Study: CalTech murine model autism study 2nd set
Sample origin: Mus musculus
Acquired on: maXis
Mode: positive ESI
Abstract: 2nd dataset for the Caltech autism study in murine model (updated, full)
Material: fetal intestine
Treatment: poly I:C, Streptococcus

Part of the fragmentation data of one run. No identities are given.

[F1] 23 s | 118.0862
(118.086,999); (117.071,157); (117.021,133)

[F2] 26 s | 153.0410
(153.042,999); (143.002,32); (140.987,58); (136.936,46); (136.041,38); (136.012,38); (131.976,64); (130.023,34); (110.035,92); (98.036,46)

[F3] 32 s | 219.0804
(219.079,999); (216.926,96); (211.010,96); (205.949,84); (202.057,306); (191.011,80); (173.010,100); (145.010,84); (116.056,184); (86.097,115)

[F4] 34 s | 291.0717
(276.146,182); (230.137,318); (228.977,91); (226.983,174); (203.130,272); (162.076,174); (159.031,999); (159.005,182); (120.079,136)

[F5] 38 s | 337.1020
(335.184,905); (313.206,593); (302.999,905); (279.080,999); (264.961,937); (255.062,656); (250.009,749); (190.948,656); (149.022,937); (131.000,749)

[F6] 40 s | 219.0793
(219.081,999); (203.050,166); (202.053,115); (174.048,83); (128.069,86); (116.072,109); (116.012,118); (102.035,109); (95.045,83); (90.056,220)

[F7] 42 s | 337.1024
(337.106,999); (335.217,80); (335.172,101); (334.049,94); (307.979,90); (303.894,72); (279.004,69); (237.960,69); (163.017,90); (159.074,87)

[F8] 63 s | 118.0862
(118.085,999); (117.980,98); (116.969,112)

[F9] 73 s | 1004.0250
(944.996,485); (943.988,999); (922.030,156); (896.437,160); (838.784,114); (808.471,84); (792.815,89); (769.948,114); (703.861,89); (628.288,114)

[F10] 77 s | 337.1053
(337.105,999); (320.890,125); (313.964,112); (296.206,99); (259.980,107); (177.099,107); (169.984,139); (169.012,143); (151.148,184); (109.102,99)

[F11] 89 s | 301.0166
(301.014,296); (267.160,99); (259.763,135); (223.058,166); (221.058,999); (214.113,99); (186.092,212); (185.081,217); (169.060,113); (128.036,90)

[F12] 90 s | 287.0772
(232.084,29); (137.064,55); (136.061,813); (135.045,20); (119.036,81); (113.054,97); (112.051,999); (112.011,33); (98.031,28); (97.028,118)

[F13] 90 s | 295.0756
(293.170,59); (285.098,55); (166.075,99); (153.059,57); (152.057,999); (150.064,46); (135.031,124); (123.078,51); (112.051,409); (97.028,254)

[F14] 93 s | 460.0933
(460.094,74); (344.076,52); (330.061,129); (313.146,76); (201.089,59); (180.086,68); (152.057,999); (136.062,734); (113.034,63); (97.027,82)

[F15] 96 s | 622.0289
(622.029,999); (540.008,62); (475.994,84); (456.013,90); (393.976,51); (348.070,58); (287.947,51); (269.939,63); (141.102,47); (136.061,151)

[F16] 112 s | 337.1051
(337.105,999); (331.888,161); (327.980,111); (307.118,123); (253.041,115); (251.168,158); (215.062,115); (175.081,108); (157.046,138); (86.097,184)

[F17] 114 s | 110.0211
(99.005,278); (96.010,937); (95.016,360); (88.937,319); (87.003,999)

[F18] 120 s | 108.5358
(98.512,999); (97.517,56); (97.009,119); (96.006,72); (87.006,199)

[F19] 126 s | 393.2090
(393.209,999); (375.377,134); (365.204,199); (339.037,134); (335.113,118); (323.001,122); (240.086,150); (235.978,122); (216.090,171); (215.143,122)

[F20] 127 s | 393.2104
(393.210,999); (349.010,100); (313.180,94); (258.965,92); (213.162,92); (204.097,155); (149.023,97); (139.085,112); (116.016,97); (110.073,137)

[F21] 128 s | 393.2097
(393.208,999); (371.110,75); (361.686,53); (335.183,51); (329.121,53); (256.154,62); (240.091,66); (231.118,64); (216.093,51); (149.013,53)

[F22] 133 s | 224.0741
(224.076,999); (221.892,91); (205.031,106); (178.072,183); (159.967,271); (136.033,144); (135.027,514); (120.081,348); (120.013,106); (76.022,81)

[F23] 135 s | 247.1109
(247.110,999); (230.085,154); (189.014,74); (181.966,71); (177.032,61); (174.969,74); (130.037,138); (99.002,80); (93.052,86); (85.057,77)

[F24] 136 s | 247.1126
(247.113,999); (230.082,147); (201.012,103); (184.986,114); (178.029,107); (162.018,147); (144.085,302); (124.121,181); (116.016,100); (101.043,133)

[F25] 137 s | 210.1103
(210.112,999); (165.063,53); (147.003,65)

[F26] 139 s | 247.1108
(247.114,999); (230.083,161); (205.971,125); (177.038,134); (164.984,101); (162.025,164); (144.085,211); (130.045,140); (101.041,119); (86.094,175)

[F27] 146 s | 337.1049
(337.108,999); (318.072,77); (301.008,99); (287.083,93); (279.075,84); (267.081,80); (234.169,87); (171.914,130); (142.078,80); (86.095,179)

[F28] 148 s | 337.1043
(337.108,999); (321.246,134); (317.161,212); (314.817,104); (301.182,108); (294.770,108); (247.190,137); (193.127,104); (183.973,130); (157.924,137)

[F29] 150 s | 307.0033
(307.004,999); (305.254,60); (305.167,60); (251.974,56); (246.102,39); (233.126,78); (223.102,59); (200.005,47); (188.076,47); (185.132,42)

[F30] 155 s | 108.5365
(105.012,97); (98.543,51); (98.512,999); (97.515,82); (96.007,303); (89.506,128); (87.004,498)

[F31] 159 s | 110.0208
(108.018,160); (107.867,93); (105.011,150); (99.950,186); (99.015,336); (97.025,140); (96.011,999); (95.010,191); (87.004,569); (86.007,124)

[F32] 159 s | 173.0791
(173.076,126); (159.964,88); (156.875,69); (153.960,72); (151.941,82); (150.015,999); (149.947,139); (140.955,82); (132.001,167); (122.996,95)

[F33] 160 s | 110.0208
(99.016,145); (98.999,73); (98.019,123); (96.009,748); (87.004,999); (81.983,285); (77.999,151)

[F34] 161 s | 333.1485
(333.149,999); (315.129,154); (299.026,188); (231.123,175); (212.109,166); (193.961,149); (150.062,260); (149.060,256); (137.099,213); (122.086,192)

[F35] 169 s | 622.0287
(622.028,999); (613.064,36); (540.004,113); (529.578,36); (451.822,41); (413.978,38); (311.948,54); (309.959,35); (289.943,39); (267.950,48)

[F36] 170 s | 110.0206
(110.023,222); (107.013,314); (105.014,999); (99.945,268); (99.058,194); (98.016,213); (96.011,731); (95.036,296); (84.016,259)

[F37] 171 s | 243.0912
(243.091,999); (231.770,148); (226.026,103); (199.101,139); (190.054,130); (185.000,148); (172.084,179); (164.022,188); (160.996,125); (97.101,134)

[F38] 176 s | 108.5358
(106.500,121); (98.512,999); (97.515,134); (96.010,89); (91.439,76); (87.005,216); (86.505,111)

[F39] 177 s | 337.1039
(337.105,999); (335.228,80); (326.945,70); (301.114,63); (282.983,75); (265.779,91); (252.109,96); (247.747,117); (231.943,91); (173.131,63)

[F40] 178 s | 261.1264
(261.126,999); (214.932,111); (206.941,135); (186.982,103); (167.024,95); (159.102,127); (131.000,115); (107.086,123); (105.033,111); (98.984,103)

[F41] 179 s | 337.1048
(337.107,999); (311.805,76); (278.927,89); (270.884,71); (255.175,86); (221.032,79); (183.985,79); (164.071,107); (140.066,109); (105.100,99)

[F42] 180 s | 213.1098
(213.111,999); (195.079,110); (191.046,196); (162.010,191); (143.994,226); (137.147,196); (137.090,110); (132.976,110); (125.986,316); (84.963,125)

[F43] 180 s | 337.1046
(337.108,999); (292.906,133); (287.035,137); (257.043,133); (200.948,121); (185.996,121); (176.015,125); (167.142,125); (164.057,137); (118.994,121)

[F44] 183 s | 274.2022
(274.201,999); (257.087,85); (253.005,79); (248.968,123); (215.132,117); (215.084,85); (213.995,82); (146.971,67); (123.078,100); (85.027,208)

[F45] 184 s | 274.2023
(274.201,999); (257.043,55); (251.088,47); (231.997,53); (215.132,70); (214.128,55); (196.954,53); (178.079,63); (176.981,49); (85.027,184)

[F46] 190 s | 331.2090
(331.208,999); (329.194,189); (329.103,70); (319.091,46); (318.983,52); (298.160,43); (257.011,99); (235.223,61); (231.014,55); (149.062,108)

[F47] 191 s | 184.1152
(184.117,999); (177.981,230); (163.117,256); (161.975,184); (161.103,379); (159.969,379); (156.141,337); (149.013,134); (141.955,371); (131.974,157)

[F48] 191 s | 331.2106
(331.208,999); (329.191,217); (286.937,113); (284.088,104); (271.162,110); (257.005,116); (221.075,107); (204.940,104); (149.061,217); (109.104,210)

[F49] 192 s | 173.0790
(173.078,437); (170.064,125); (151.934,80); (150.013,999); (149.940,125); (149.925,122); (132.002,220); (126.090,95); (113.001,114); (99.004,95)

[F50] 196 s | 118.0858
(118.527,118); (118.124,110); (118.087,999); (118.052,65)

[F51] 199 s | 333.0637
(333.060,999); (331.285,71); (303.967,77); (281.220,100); (240.011,88); (218.127,68); (198.991,65); (192.992,68); (149.052,94); (136.099,65)

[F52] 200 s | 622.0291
(622.028,999); (559.025,35); (540.001,129); (477.985,35); (415.973,45); (331.958,50); (289.939,51); (287.935,36); (225.935,33); (86.091,40)

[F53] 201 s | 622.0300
(622.029,999); (539.999,113); (486.337,33); (477.997,43); (415.975,33); (413.975,49); (329.962,36); (289.942,46); (267.943,51); (159.123,36)

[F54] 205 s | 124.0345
(124.037,999); (113.958,333); (84.960,365); (80.049,888)

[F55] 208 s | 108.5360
(98.512,999); (96.515,87); (89.510,120); (87.004,91)

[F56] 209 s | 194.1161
(194.118,999); (180.011,178); (175.126,169); (157.063,178); (151.953,119); (149.009,420); (135.986,119); (135.045,306); (100.025,155); (76.970,155)

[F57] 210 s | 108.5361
(99.013,163); (96.007,999); (87.005,232); (82.074,155)

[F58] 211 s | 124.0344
(124.036,551); (113.963,620); (78.030,999)

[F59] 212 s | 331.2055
(331.207,999); (314.177,52); (286.199,63); (285.191,44); (268.178,175); (240.181,54); (210.183,136); (165.077,46); (149.059,79); (126.133,44)

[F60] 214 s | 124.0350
(113.964,999); (106.030,878)

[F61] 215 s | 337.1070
(337.106,999); (335.218,120); (332.234,91); (309.947,69); (308.023,66); (289.062,66); (282.917,145); (272.147,66); (228.970,76); (149.018,73)

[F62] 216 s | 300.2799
(300.280,999); (297.962,101); (269.119,104); (259.173,85); (259.001,107); (235.187,88); (233.125,91); (220.090,85); (209.148,104); (193.117,88)

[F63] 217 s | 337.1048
(337.102,999); (335.134,94); (313.195,82); (304.008,90); (289.138,105); (273.963,90); (261.263,109); (225.006,86); (222.951,82); (173.018,94)

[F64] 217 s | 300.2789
(275.208,939); (271.099,640); (264.135,620); (254.962,760); (246.082,620); (205.012,719); (190.154,560); (189.073,540); (175.044,599); (140.146,999)

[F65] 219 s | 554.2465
(554.247,999); (538.224,30); (537.234,108); (536.238,307); (519.234,34); (519.154,24); (518.224,72); (500.209,39); (347.104,26); (284.048,22)

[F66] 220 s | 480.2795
(480.281,999); (463.271,287); (462.267,413); (337.255,261); (300.141,94); (299.135,170); (215.181,103); (199.148,125); (131.085,92); (126.021,721)

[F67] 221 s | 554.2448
(554.247,999); (537.228,129); (536.233,438); (518.226,124); (500.206,124); (447.178,63); (416.313,66); (414.508,58); (392.935,58); (264.016,63)

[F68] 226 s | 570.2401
(570.239,999); (555.292,71); (554.280,64); (552.235,166); (536.269,61); (534.225,88); (518.232,52); (440.656,59); (163.964,101); (131.086,56)

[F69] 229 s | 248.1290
(248.132,999); (239.002,81); (206.119,78); (203.003,94); (202.115,145); (184.986,97); (184.115,103); (179.010,78); (173.179,81); (144.084,84)

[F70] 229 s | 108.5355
(105.012,739); (98.011,608); (96.012,999); (86.006,739); (77.999,500); (76.999,434)

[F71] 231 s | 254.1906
(254.192,999); (225.146,135); (225.052,66); (224.141,335); (210.124,117); (196.109,69); (194.995,90); (193.013,72); (169.020,72); (142.001,90)

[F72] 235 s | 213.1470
(213.147,999); (200.048,111); (173.982,123); (172.953,98); (167.999,47); (144.002,89); (139.985,128); (126.139,98); (84.957,115)

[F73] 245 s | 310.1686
(310.172,539); (292.032,77); (239.041,100); (200.038,87); (198.041,270); (187.001,90); (178.960,64); (138.022,999); (133.106,64); (120.003,69)

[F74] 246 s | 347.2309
(347.230,999); (345.204,284); (230.973,79); (222.078,86); (209.092,95); (205.961,81); (200.023,76); (194.869,72); (165.123,92); (98.988,86)

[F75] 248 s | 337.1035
(337.103,999); (331.213,145); (326.958,85); (324.675,110); (318.672,85); (298.160,100); (296.174,93); (287.015,93); (255.102,123); (175.003,80)

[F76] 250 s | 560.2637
(560.264,999); (558.248,290); (557.256,199); (554.243,118); (542.243,92); (540.227,69); (525.254,134); (524.244,410); (506.238,97); (337.266,92)

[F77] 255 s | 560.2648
(560.261,999); (558.276,91); (558.236,116); (557.248,134); (542.256,66); (525.231,65); (524.246,104); (516.185,103); (506.219,78); (502.789,61)

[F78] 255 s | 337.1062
(337.105,999); (326.125,58); (310.991,61); (310.949,82); (283.217,56); (261.108,58); (237.021,92); (232.135,90); (225.081,85); (76.024,53)

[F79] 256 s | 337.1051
(337.107,999); (335.221,55); (335.201,52); (315.114,86); (283.104,60); (264.910,62); (255.011,91); (227.019,55); (225.042,49); (176.940,52)

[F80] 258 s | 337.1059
(337.102,999); (324.008,150); (310.872,114); (283.101,141); (262.005,132); (249.953,114); (240.086,123); (236.961,177); (227.123,118); (157.104,182)

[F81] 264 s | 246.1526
(246.155,999); (241.130,79); (229.122,76); (225.010,70); (200.149,61); (192.991,73); (169.154,88); (157.109,61); (142.159,252); (115.059,70)

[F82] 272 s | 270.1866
(270.187,504); (257.023,102); (192.997,96); (177.147,211); (176.144,999); (164.825,99); (163.066,109); (161.127,112); (156.882,93); (146.092,121)

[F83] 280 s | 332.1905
(332.188,999); (293.024,124); (289.745,101); (286.192,98); (229.007,111); (228.197,266); (212.106,238); (195.086,149); (154.122,101); (140.145,168)

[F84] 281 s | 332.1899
(332.189,999); (271.117,65); (258.111,120); (230.119,88); (212.113,99); (132.011,165); (126.129,63); (86.005,108); (77.894,82); (76.020,98)

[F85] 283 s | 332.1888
(332.187,999); (315.158,85); (276.128,49); (258.118,130); (230.123,84); (212.110,56); (195.085,53); (149.061,161); (141.073,89); (132.010,93)

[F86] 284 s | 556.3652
(556.369,999); (553.293,168); (538.361,100); (520.340,69); (503.336,81); (502.336,186); (439.330,71); (381.315,121); (363.309,97); (253.199,64)

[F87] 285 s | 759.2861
(759.284,999); (585.269,99); (584.268,108); (583.250,419); (476.178,293); (475.172,679); (473.153,86); (299.140,556); (297.126,407); (129.102,83)

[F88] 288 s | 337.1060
(337.106,999); (335.233,85); (284.927,72); (263.975,70); (250.952,76); (219.975,96); (203.031,67); (175.922,78); (144.083,126); (131.000,70)

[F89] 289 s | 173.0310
(169.036,126); (150.014,999); (143.998,118); (132.001,447); (131.933,211); (112.030,105); (106.028,160); (99.005,110); (86.951,131); (86.059,131)

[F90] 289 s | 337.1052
(337.107,999); (335.220,420); (335.150,155); (301.101,110); (298.146,110); (277.969,100); (259.024,173); (257.123,119); (238.067,100); (136.098,105)

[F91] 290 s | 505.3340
(505.335,999); (502.466,62); (467.283,62); (466.281,104); (355.184,52); (326.907,59); (313.011,45); (306.980,50); (190.962,43); (173.079,45)

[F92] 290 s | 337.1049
(337.105,999); (314.034,111); (311.900,114); (301.123,194); (291.030,135); (282.084,108); (203.023,156); (202.939,118); (137.060,135); (83.090,146)

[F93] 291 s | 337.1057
(337.108,999); (319.037,93); (312.184,100); (296.338,97); (291.087,116); (288.998,110); (279.070,93); (242.021,132); (223.067,90); (219.986,103)

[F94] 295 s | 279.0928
(279.096,999); (247.972,54); (220.073,71); (219.055,80); (217.104,52); (203.100,49); (202.053,52); (201.048,543); (173.052,43); (171.134,71)

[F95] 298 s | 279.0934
(279.091,999); (251.034,109); (249.016,78); (242.996,90); (219.055,155); (201.046,379); (184.026,84); (174.060,87); (161.100,90); (110.070,81)

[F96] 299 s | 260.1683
(260.165,999); (248.941,111); (243.140,143); (223.041,125); (172.124,121); (156.174,125); (131.001,103); (105.042,111); (83.085,121); (81.069,111)

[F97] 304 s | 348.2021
(348.206,117); (346.120,71); (293.119,81); (233.041,71); (231.971,71); (221.958,64); (175.970,61); (144.092,71); (114.063,305); (113.060,999)

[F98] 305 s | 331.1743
(291.996,91); (284.100,96); (256.000,175); (249.010,96); (237.014,84); (228.985,84); (119.087,101); (114.063,203); (113.059,999); (112.925,81)

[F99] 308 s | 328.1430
(328.142,999); (299.141,52); (298.133,436); (268.124,157); (266.126,38); (245.116,73); (238.110,95); (208.102,69); (202.102,48); (201.095,57)

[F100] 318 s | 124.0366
(124.038,773); (108.021,371); (90.949,322); (80.049,999)
